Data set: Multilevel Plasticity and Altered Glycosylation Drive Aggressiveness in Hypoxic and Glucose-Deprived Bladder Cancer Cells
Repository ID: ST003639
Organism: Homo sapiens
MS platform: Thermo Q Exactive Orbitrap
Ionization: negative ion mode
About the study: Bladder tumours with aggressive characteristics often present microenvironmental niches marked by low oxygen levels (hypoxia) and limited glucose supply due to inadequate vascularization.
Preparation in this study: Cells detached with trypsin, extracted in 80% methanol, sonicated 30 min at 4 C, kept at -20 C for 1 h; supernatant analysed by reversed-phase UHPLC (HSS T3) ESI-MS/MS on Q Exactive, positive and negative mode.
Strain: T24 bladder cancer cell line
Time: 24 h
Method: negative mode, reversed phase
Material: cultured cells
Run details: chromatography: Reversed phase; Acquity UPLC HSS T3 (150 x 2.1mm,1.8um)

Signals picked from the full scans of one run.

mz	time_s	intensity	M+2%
404.0450	53	5.8e6	-
434.8260	53	3.4e6	-
96.9638	53	2.7e6	-
226.8622	53	2.2e6	-
144.9086	53	1.8e6	-
418.0309	53	1.6e6	-
258.8346	53	1.6e6	-
176.8810	53	1.6e6	-
195.0015	53	1.5e6	-
460.0193	53	1.2e6	-
316.8732	53	1.1e6	-
320.0630	53	1.0e6	-
96.9660	53	1.0e6	-
194.9376	53	9.7e5	-
340.9958	53	9.0e5	-
208.9432	53	8.5e5	-
444.0241	53	7.8e5	-
112.9705	53	6.9e5	-
346.8152	54	6.6e6	10
96.9628	54	5.4e6	-
466.7631	54	2.9e6	19
450.7907	54	1.8e6	-
284.8244	54	1.4e6	-
345.8177	54	1.2e6	-
96.9713	54	1.0e6	-
288.8110	54	8.9e5	-
112.9362	54	8.9e5	-
414.8197	54	8.5e5	-
330.8428	55	5.0e6	-
186.8559	55	2.5e6	-
316.8537	55	1.3e6	-
330.8522	55	1.2e6	-
586.7144	55	1.0e6	-
346.8247	55	9.7e5	-
221.8251	55	9.4e5	-
436.8018	55	7.6e5	-
223.8221	55	7.3e5	-
194.9555	55	7.0e5	-
332.8385	55	7.0e5	-
143.9008	55	6.6e5	-
